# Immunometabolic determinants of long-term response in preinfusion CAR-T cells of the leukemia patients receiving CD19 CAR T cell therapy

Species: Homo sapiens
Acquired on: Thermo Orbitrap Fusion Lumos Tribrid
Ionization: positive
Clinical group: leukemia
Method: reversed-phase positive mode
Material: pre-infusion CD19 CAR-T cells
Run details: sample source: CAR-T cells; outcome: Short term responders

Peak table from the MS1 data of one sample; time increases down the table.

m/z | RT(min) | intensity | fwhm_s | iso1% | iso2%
137.1324 | 2.56 | 1.1e6 | 4 | - | -
113.0345 | 2.56 | 9.5e5 | 38 | - | -
113.1072 | 2.56 | 7.7e5 | 6 | - | -
136.0755 | 2.56 | 4.4e5 | 4 | - | -
139.1117 | 2.56 | 3.6e5 | 96 | - | -
144.0656 | 2.56 | 3.6e5 | 136 | - | -
184.9694 | 2.56 | 2.6e5 | 29 | - | -
126.0549 | 2.57 | 6.5e5 | 10 | - | -
132.0655 | 2.57 | 4.6e5 | 107 | - | -
141.1273 | 2.57 | 2.1e5 | 94 | - | -
131.0523 | 2.59 | 3.1e5 | 9 | - | -
137.1324 | 2.63 | 1.2e6 | 4 | - | -
105.0483 | 2.63 | 8.2e5 | 2 | - | -
430.0892 | 2.63 | 2.7e5 | 84 | - | -
126.0549 | 2.64 | 6.3e5 | 9 | - | -
113.0345 | 2.65 | 1.1e6 | 5 | - | -
113.9636 | 2.65 | 7.4e5 | 18 | - | -
181.0261 | 2.65 | 5.9e5 | 6 | - | -
258.9828 | 2.65 | 1.6e5 | 12 | - | -
130.0498 | 2.66 | 7.7e5 | 18 | - | -
282.0511 | 2.66 | 5.8e5 | 122 | - | -
178.2844 | 2.66 | 3.3e5 | 2 | - | -
371.1369 | 2.67 | 2.1e5 | 138 | - | -
179.0166 | 2.68 | 7.4e5 | 11 | - | -
145.1336 | 2.68 | 2.9e5 | 189 | - | -
381.0346 | 2.68 | 2.8e5 | 10 | - | -
367.0458 | 2.68 | 2.5e5 | 9 | - | -
204.9732 | 2.68 | 2.0e5 | 9 | - | -
197.0271 | 2.68 | 1.8e5 | 11 | - | -
222.9839 | 2.69 | 1.4e6 | 10 | 9 | -
307.0381 | 2.69 | 7.9e5 | 9 | 10 | -
103.0359 | 2.69 | 7.3e5 | 9 | - | -
287.0793 | 2.69 | 4.7e5 | 9 | - | -
202.0326 | 2.69 | 3.3e5 | 8 | - | -
194.9889 | 2.69 | 2.6e5 | 9 | - | -
139.0389 | 2.69 | 2.3e5 | 178 | - | -
121.0648 | 2.69 | 2.1e5 | 147 | - | -
212.9549 | 2.69 | 1.9e5 | 10 | - | -
267.0588 | 2.69 | 1.8e5 | 19 | - | -
113.0344 | 2.70 | 9.6e5 | 2 | - | -
113.1071 | 2.70 | 6.8e5 | 3 | - | -
167.0228 | 2.70 | 6.5e5 | 8 | - | -
126.1365 | 2.70 | 6.5e5 | 53 | - | -
131.0523 | 2.70 | 3.8e5 | 21 | - | -
305.0901 | 2.70 | 3.1e5 | 9 | - | -
274.9551 | 2.70 | 2.5e5 | 11 | - | -
344.0275 | 2.70 | 1.8e5 | 7 | - | -
137.1324 | 2.71 | 1.1e6 | 4 | - | -
185.0340 | 2.71 | 6.9e5 | 10 | - | -
202.9967 | 2.71 | 6.8e5 | 10 | - | -
145.0410 | 2.71 | 6.7e5 | 9 | - | -
420.0738 | 2.71 | 6.6e5 | 8 | - | -
405.1094 | 2.71 | 5.1e5 | 7 | - | -
207.0114 | 2.71 | 3.5e5 | 11 | - | -
221.9762 | 2.71 | 3.5e5 | 10 | - | -
395.9988 | 2.71 | 2.1e5 | 9 | - | -
305.0406 | 2.71 | 1.7e5 | 9 | - | -
147.0441 | 2.71 | 1.7e5 | 19 | - | -
289.0750 | 2.72 | 9.2e5 | 9 | - | -
201.9906 | 2.72 | 6.6e5 | 9 | - | -
202.0007 | 2.72 | 4.1e5 | 10 | - | -
178.2856 | 2.72 | 3.3e5 | 3 | - | -
333.9990 | 2.72 | 1.7e5 | 9 | - | -
316.0328 | 2.73 | 7.5e5 | 8 | - | -
124.0393 | 2.73 | 7.1e5 | 22 | - | -
114.0549 | 2.73 | 5.9e5 | 18 | - | -
267.0801 | 2.73 | 5.4e5 | 9 | - | -
191.0339 | 2.73 | 3.4e5 | 11 | - | -
211.9915 | 2.73 | 3.2e5 | 9 | - | -
376.0958 | 2.73 | 2.5e5 | 11 | - | -
113.0345 | 2.74 | 1.0e6 | 2 | - | -
183.0383 | 2.74 | 5.0e5 | 9 | - | -
211.0331 | 2.74 | 4.9e5 | 10 | - | -
239.9866 | 2.74 | 3.8e5 | 10 | - | -
224.0683 | 2.74 | 3.2e5 | 22 | - | -
184.0277 | 2.74 | 3.0e5 | 9 | - | -
218.0048 | 2.74 | 1.8e5 | 10 | - | -
298.0231 | 2.74 | 1.7e5 | 8 | - | -
136.0756 | 2.76 | 5.4e5 | 13 | - | -
165.0546 | 2.76 | 5.3e5 | 16 | 18 | -
123.0441 | 2.76 | 3.4e5 | 18 | - | -
137.0790 | 2.76 | 2.0e5 | 19 | - | -
126.0549 | 2.77 | 5.7e5 | 4 | - | -
322.0769 | 2.79 | 3.3e5 | 4 | - | -
270.9754 | 2.79 | 1.9e5 | 25 | - | -
118.9426 | 2.80 | 1.1e6 | 5 | - | -
137.1324 | 2.81 | 1.2e6 | 9 | - | -
178.2834 | 2.81 | 3.4e5 | 8 | - | -
123.1168 | 2.81 | 3.3e5 | 55 | - | -
246.2329 | 2.81 | 2.5e5 | 106 | - | -
113.1072 | 2.84 | 6.9e5 | 5 | - | -
125.0363 | 2.84 | 6.6e5 | 12 | - | -
207.0315 | 2.84 | 2.7e5 | 63 | - | -
113.0345 | 2.85 | 1.2e6 | 7 | - | -
126.0549 | 2.85 | 6.6e5 | 4 | - | -
135.9453 | 2.86 | 1.1e6 | 7 | - | -
117.0546 | 2.86 | 2.5e5 | 150 | - | -
118.9426 | 2.87 | 1.1e6 | 13 | - | -
375.0775 | 2.87 | 4.1e5 | 133 | - | -
124.0586 | 2.87 | 1.8e5 | 46 | - | -
